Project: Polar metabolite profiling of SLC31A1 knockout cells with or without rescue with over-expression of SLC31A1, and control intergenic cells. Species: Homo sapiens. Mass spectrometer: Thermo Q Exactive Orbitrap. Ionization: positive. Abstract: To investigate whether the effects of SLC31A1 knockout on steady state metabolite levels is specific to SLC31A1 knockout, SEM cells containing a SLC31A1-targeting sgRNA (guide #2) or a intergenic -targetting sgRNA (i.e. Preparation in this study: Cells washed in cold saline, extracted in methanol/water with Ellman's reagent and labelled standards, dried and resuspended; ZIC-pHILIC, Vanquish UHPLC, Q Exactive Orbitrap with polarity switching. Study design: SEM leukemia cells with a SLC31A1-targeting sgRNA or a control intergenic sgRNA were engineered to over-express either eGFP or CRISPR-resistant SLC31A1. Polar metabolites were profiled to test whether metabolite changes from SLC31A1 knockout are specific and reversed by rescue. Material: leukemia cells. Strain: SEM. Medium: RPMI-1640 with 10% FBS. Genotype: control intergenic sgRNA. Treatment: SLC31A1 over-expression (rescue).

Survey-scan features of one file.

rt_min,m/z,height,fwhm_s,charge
7.04,410.969,9.2e5,8,-
7.04,653.105,9.0e5,8,1
7.04,253.129,9.0e5,10,-
7.04,172.116,7.4e5,116,-
7.04,186.087,6.3e5,11,-
7.04,181.061,5.4e5,11,-
7.04,250.051,4.6e5,10,-
7.04,367.198,4.6e5,10,-
7.04,160.097,4.6e5,22,-
7.04,201.160,4.0e5,10,-
7.04,242.113,3.9e5,14,-
7.04,227.043,3.6e5,6,-
7.04,267.098,3.4e5,8,-
7.04,268.091,3.2e5,8,-
7.04,273.072,3.0e5,11,-
7.04,204.106,2.8e5,26,-
7.04,197.092,2.8e5,24,-
7.04,374.024,2.7e5,6,-
7.04,370.017,2.6e5,6,-
7.04,280.139,2.4e5,8,-
7.07,201.087,2.7e6,10,1
7.07,261.145,2.5e6,8,-
7.07,234.077,2.2e6,11,1
7.07,153.066,2.1e6,10,-
7.07,185.056,2.1e6,10,-
7.07,215.066,2.0e6,8,-
7.07,228.098,2.0e6,8,-
7.07,144.065,1.9e6,8,-
7.07,231.098,1.9e6,8,-
7.07,209.067,1.9e6,8,-
7.07,135.055,1.7e6,8,-
7.07,227.064,1.6e6,8,-
7.07,162.076,1.6e6,10,-
7.07,245.077,1.6e6,13,-
7.07,213.087,1.5e6,10,-
7.07,559.999,1.5e6,6,-
7.07,198.087,1.5e6,19,-
7.07,172.060,1.4e6,10,-
7.07,196.072,1.2e6,8,-
7.07,169.061,1.1e6,11,-
7.07,230.114,1.1e6,11,-
7.07,229.082,1.1e6,11,-
7.07,139.123,1.1e6,40,-
7.07,148.050,1.1e6,8,-
7.07,205.082,1.0e6,8,-
7.07,280.090,1.0e6,6,-
7.07,119.016,9.4e5,6,-
7.07,121.040,9.2e5,8,-
7.07,107.060,9.1e5,10,-
7.07,258.109,9.1e5,10,-
7.07,165.027,9.1e5,6,-
7.07,776.969,8.6e5,6,-
7.07,183.077,8.6e5,24,-
7.07,201.051,8.5e5,8,-
7.07,256.093,8.4e5,8,-
7.07,214.082,7.0e5,10,-
7.07,341.182,6.7e5,10,-
7.07,138.055,6.3e5,11,-
7.07,147.076,6.2e5,19,-
7.07,243.098,6.0e5,10,-
7.07,303.082,6.0e5,8,-
7.07,231.061,6.0e5,8,-
7.07,288.203,6.0e5,13,-
7.07,365.998,5.8e5,10,-
7.07,230.066,5.8e5,8,-
7.07,188.055,5.7e5,8,-
7.07,226.082,5.6e5,10,-
7.07,561.995,5.5e5,8,-
7.07,208.064,5.3e5,8,-
7.07,259.093,5.3e5,10,-
7.07,367.006,4.9e5,6,-
7.07,186.124,4.8e5,13,-
7.07,254.073,4.7e5,5,-
7.07,265.093,4.4e5,13,-
7.07,388.987,4.4e5,6,-
7.07,806.942,4.4e5,10,-
7.07,186.040,4.4e5,8,-
7.07,215.103,4.3e5,21,-
7.07,492.961,4.3e5,6,-
7.07,284.113,4.2e5,6,-
7.07,240.098,4.1e5,10,-
7.07,159.022,4.0e5,6,-
7.07,257.077,4.0e5,8,-
7.07,174.076,3.9e5,16,-
7.07,162.095,3.9e5,29,-
7.07,275.087,3.8e5,10,-
7.07,327.166,3.7e5,10,-
7.07,301.049,3.6e5,10,-
7.07,336.065,3.6e5,11,-
7.07,216.098,3.6e5,11,-
7.07,186.076,3.5e5,11,-
7.07,128.047,3.5e5,6,-
7.07,244.081,3.5e5,8,-
7.07,284.161,3.5e5,14,-
7.07,246.108,3.4e5,19,-
7.07,306.040,3.4e5,6,-
7.07,430.002,3.3e5,8,-
7.07,254.113,3.3e5,10,-
7.07,294.140,3.2e5,6,-
7.07,128.071,3.2e5,14,-
7.07,266.088,3.2e5,21,-
7.07,158.027,3.1e5,10,-
7.07,194.093,3.1e5,16,-
7.07,160.060,3.1e5,10,-
7.07,105.074,3.0e5,27,-
7.07,195.076,3.0e5,11,-
7.07,202.071,3.0e5,21,-
7.07,220.082,2.9e5,16,-
7.07,120.102,2.9e5,18,-
7.07,271.093,2.9e5,19,-
7.07,203.066,2.8e5,14,-
7.07,233.059,2.8e5,14,-
7.07,208.072,2.7e5,8,-
7.07,226.071,2.5e5,6,-
7.07,225.087,2.5e5,11,-
7.07,238.082,2.4e5,14,-
7.07,162.112,2.4e5,29,-
7.09,194.048,2.4e6,14,1
7.09,284.034,1.6e6,10,-
7.09,114.091,1.5e6,99,-
7.09,217.118,1.5e6,13,-
7.09,184.072,1.3e6,19,-
7.09,154.050,1.0e6,10,-
7.09,198.055,8.6e5,16,-
7.09,176.038,6.6e5,8,-
7.09,156.077,5.8e5,14,-
7.09,114.055,5.7e5,29,-
7.09,210.087,5.4e5,40,-
7.09,260.197,4.5e5,30,-
7.09,178.061,3.9e5,8,-
7.09,148.060,3.8e5,8,-
7.09,126.055,3.2e5,32,-
7.09,105.066,3.0e5,21,-
7.09,179.042,3.0e5,6,-
7.09,150.076,2.9e5,25,-
7.09,118.090,2.9e5,6,-
7.09,170.098,2.9e5,6,-
7.09,170.056,2.9e5,8,-
7.09,141.012,2.8e5,6,-
7.09,149.071,2.7e5,11,-
7.09,142.086,2.5e5,29,-
7.09,190.071,2.5e5,56,-
7.12,261.108,2.3e6,27,1
7.12,171.090,5.1e5,11,-
7.12,118.082,3.9e5,11,-
7.12,96.081,3.3e5,13,-
7.12,146.027,3.3e5,11,-
7.12,225.098,3.2e5,25,-
7.15,182.048,1.3e6,11,-
7.15,371.054,5.6e5,11,-
7.15,159.113,4.2e5,13,-
7.15,76.088,3.4e5,8,-
7.15,165.127,3.3e5,11,-
7.15,171.040,2.9e5,13,-
7.17,187.108,2.6e6,16,-
7.17,123.097,1.3e6,13,-
7.17,137.082,5.0e5,33,-
7.17,146.081,3.3e5,21,-
7.17,134.071,3.1e5,11,-
7.17,178.107,2.8e5,11,-
7.17,242.077,2.6e5,13,-
7.17,119.083,2.4e5,8,-
7.17,356.218,2.4e5,10,-
7.20,217.082,1.2e6,22,-
7.20,282.083,7.1e5,6,-
7.20,144.987,4.6e5,10,-
7.20,150.058,4.6e5,6,-
7.20,140.034,3.5e5,13,-
7.20,206.988,3.2e5,10,-
7.20,100.076,2.6e5,56,-
7.22,157.105,4.9e5,17,-
7.22,268.057,3.6e5,11,-
7.22,204.160,3.0e5,16,-
7.22,147.984,2.4e5,54,-
7.25,116.036,1.4e6,11,-
7.28,244.094,7.2e5,14,-
7.28,204.087,4.7e5,25,-
7.28,154.044,2.6e5,67,-
7.28,254.175,2.5e5,27,-
7.28,103.039,2.4e5,14,-
7.30,121.069,8.2e5,16,-
7.30,163.098,3.3e5,30,-
7.30,778.517,2.8e5,22,-
7.33,137.035,1.7e6,11,-
7.33,116.059,8.4e5,14,-
7.33,221.017,5.5e5,14,-
7.33,207.627,3.6e5,22,-
7.33,257.149,3.0e5,35,-
7.33,144.138,3.0e5,170,-
7.36,116.105,2.6e6,17,-
7.36,116.039,1.9e6,6,-
7.36,122.089,7.3e5,16,-
7.36,169.097,6.1e5,10,-
7.36,354.202,4.0e5,25,-
7.36,151.098,3.1e5,38,-
7.36,172.097,3.0e5,51,-
7.38,327.158,8.3e5,21,-
7.38,121.087,8.2e5,17,-
7.41,157.097,2.8e6,21,1
7.41,237.196,4.3e5,100,-
7.41,126.102,4.0e5,40,-
7.41,403.119,2.9e5,11,-
7.41,220.093,2.9e5,8,-
7.41,469.400,2.8e5,17,-
7.41,71.073,2.7e5,14,-
7.41,74.072,2.4e5,16,-
7.44,116.060,1.2e6,16,-
7.44,122.080,9.4e5,6,-
7.44,116.087,8.1e5,8,-
7.44,116.101,7.7e5,11,-
7.44,158.064,6.2e5,16,-
7.44,501.390,4.0e5,22,-
7.44,270.145,4.0e5,17,-
7.44,163.111,3.0e5,21,-
7.44,177.095,2.4e5,8,-
7.46,73.076,1.8e6,22,-
7.46,71.069,1.6e6,21,-
7.46,310.176,4.6e5,33,-
7.46,160.035,4.1e5,8,-
7.46,194.102,2.6e5,17,-
7.46,168.149,2.5e5,30,-
7.49,219.019,9.9e5,21,-
7.49,440.944,9.5e5,33,-
7.49,116.057,8.1e5,22,-
7.49,116.053,4.9e5,19,-
7.49,116.090,3.8e5,16,-
7.49,115.934,3.0e5,21,-
7.49,343.259,2.8e5,21,-
7.52,116.085,1.3e6,22,-
7.54,189.123,1.2e6,19,-
7.54,182.092,1.0e6,14,-
7.54,131.162,2.6e5,65,-
7.57,116.080,9.3e5,24,-
7.57,195.038,6.0e5,19,-
7.60,247.092,1.4e6,17,-
7.60,786.165,4.4e5,14,-
7.60,533.983,3.0e5,10,-
7.62,184.060,2.0e6,25,1
7.62,196.072,2.0e6,19,1
7.62,229.155,1.2e6,21,-
7.62,202.118,6.8e5,18,-
7.62,172.108,6.8e5,17,-
7.62,178.061,4.4e5,14,-
7.62,160.097,3.0e5,29,-
7.62,103.955,2.4e5,45,-
7.65,256.093,2.3e6,19,1
7.65,182.092,9.7e5,11,-
7.65,215.175,4.0e5,17,-
7.67,187.071,3.0e6,24,1
7.67,147.044,2.8e6,13,1
7.67,191.105,2.7e6,10,-
7.67,119.049,2.5e6,13,1
7.67,127.076,1.8e6,14,-
7.67,381.137,1.5e6,29,1
7.67,156.074,1.5e6,14,-
7.67,202.071,1.2e6,29,-
7.67,118.065,8.8e5,18,-
7.67,173.081,7.4e5,18,-
7.67,144.096,5.9e5,16,-
7.67,343.234,5.3e5,16,-
7.67,121.065,4.7e5,11,-
7.67,194.113,3.1e5,11,-
7.67,230.066,3.0e5,22,-
7.67,137.060,2.6e5,8,-
7.67,245.186,2.5e5,22,-
7.67,229.191,2.4e5,33,-
7.70,146.081,1.3e6,14,-
7.70,150.998,5.4e5,21,-
7.70,171.149,4.3e5,57,-
7.70,138.055,3.6e5,25,-
7.73,354.337,2.7e5,72,-
7.73,110.060,2.5e5,21,-
7.75,170.129,2.8e6,22,-
7.75,169.061,1.1e6,25,-
7.75,787.604,3.3e5,32,-
7.75,303.099,2.7e5,13,-
7.78,189.078,1.2e6,13,-
7.78,190.084,1.1e6,18,-
7.78,124.063,6.7e5,16,-
7.78,158.081,6.6e5,64,-
7.78,189.099,5.5e5,19,-
7.78,267.064,4.7e5,14,-
7.78,189.074,2.9e5,16,-
7.78,212.165,2.8e5,78,-
7.78,200.164,2.8e5,76,-
7.78,133.061,2.6e5,22,-
7.78,273.254,2.5e5,56,-
7.81,190.071,4.2e5,21,-
7.81,237.109,4.2e5,30,-
7.81,189.155,2.8e5,16,-
7.81,170.045,2.5e5,37,-
7.81,293.061,2.5e5,29,-
7.83,201.051,1.7e6,21,1
7.83,161.092,1.2e6,30,-
7.83,233.113,5.4e5,19,-
7.83,188.092,3.0e5,40,-
7.83,150.058,2.6e5,41,-
7.83,171.132,2.4e5,25,-
7.86,154.097,1.6e6,48,-
7.86,146.124,2.8e5,13,-
7.86,170.081,2.7e5,27,-
7.86,243.207,2.6e5,94,-
7.86,163.110,2.5e5,13,-
7.89,130.050,1.7e6,29,-
7.89,230.027,7.7e5,29,-
7.89,239.077,4.2e5,29,-
7.89,162.105,4.1e5,18,-
7.89,231.061,3.6e5,21,-
7.89,162.118,3.2e5,18,-
7.89,226.118,2.8e5,65,-
7.91,160.133,4.6e5,16,-
7.91,198.043,4.3e5,41,-
7.91,156.991,2.5e5,53,-
7.94,134.081,8.1e5,19,-
7.97,89.035,1.9e6,14,-
7.97,144.102,1.4e6,19,-
7.97,324.029,3.6e5,19,-
7.97,234.097,2.9e5,33,-
7.99,261.121,4.1e5,43,-
8.02,277.089,2.1e6,16,1
8.02,236.014,1.2e6,30,-
8.02,417.209,4.5e5,11,-
8.05,255.098,6.2e5,11,-
8.05,105.066,4.5e5,16,-
8.05,147.022,3.9e5,37,-
8.05,128.107,3.8e5,76,-
8.07,156.102,1.1e6,19,-
8.10,176.092,2.0e6,29,1
8.10,213.123,1.2e6,49,-
8.10,112.076,4.3e5,24,-
8.10,274.187,3.8e5,18,-
8.10,187.225,3.8e5,91,-
8.10,195.038,2.9e5,18,-
8.10,380.149,2.8e5,10,-
8.10,218.114,2.6e5,21,-
8.13,385.129,2.5e6,19,1
8.13,183.076,1.7e6,24,1
8.13,148.097,1.5e6,22,1
8.13,810.134,1.0e6,18,1
8.13,168.138,6.6e5,75,-
8.13,156.029,5.1e5,26,-
8.13,178.123,3.8e5,75,-
8.13,135.076,3.5e5,27,-
8.13,165.066,3.5e5,22,-
8.13,316.114,3.1e5,18,-
8.13,285.108,2.4e5,18,-
8.15,123.040,1.4e6,75,-
8.15,188.103,1.1e6,21,-
8.15,164.067,8.4e5,64,-
8.15,255.108,3.2e5,26,-
8.18,205.082,1.8e6,22,-
8.18,229.082,1.3e6,26,-
8.18,130.086,4.9e5,21,-
8.21,212.102,2.1e6,18,1
8.21,221.113,3.5e5,45,-
8.21,386.011,2.6e5,10,-
8.23,198.089,3.1e6,13,1
8.23,303.137,7.6e5,21,1
8.23,222.097,5.2e5,18,-
8.23,431.385,3.5e5,64,-
8.23,290.269,3.5e5,191,-
8.23,125.038,2.5e5,51,-
8.26,168.077,3.3e6,19,1
8.26,244.129,1.9e6,16,1
8.26,161.056,1.1e6,11,-
8.26,184.064,7.0e5,19,-
8.26,106.090,4.3e5,21,-
8.26,355.234,3.5e5,19,-
8.29,162.076,1.8e6,45,1
8.29,306.130,1.8e6,16,1
8.29,186.087,5.5e5,29,-
8.29,106.082,5.2e5,6,-
8.29,209.003,4.2e5,24,-
8.29,287.135,3.0e5,13,-
8.29,247.079,2.4e5,11,-
8.29,106.091,2.4e5,13,-
8.31,242.077,3.2e6,21,-
8.31,149.027,2.8e6,13,-
8.31,171.064,1.0e6,11,-
8.31,174.063,9.1e5,13,-
8.31,188.035,6.3e5,14,-
8.31,187.144,5.1e5,192,-
8.31,194.049,5.1e5,11,-
8.31,74.024,2.7e5,10,-
8.31,107.083,2.6e5,19,-
8.34,123.055,2.6e6,21,1
8.34,154.043,2.2e6,13,-
8.34,236.150,1.4e6,14,2
8.34,211.071,1.0e6,18,-
8.34,158.154,1.0e6,75,-
8.34,194.118,1.0e6,86,-
8.34,140.082,9.3e5,24,-
8.34,247.129,9.1e5,16,-
8.34,231.145,7.5e5,16,-
8.34,406.132,5.5e5,27,-
8.34,106.090,5.0e5,18,-
8.34,279.119,4.4e5,16,-
8.34,197.092,4.0e5,21,-
8.34,224.113,3.7e5,14,-
8.34,204.123,3.2e5,21,-
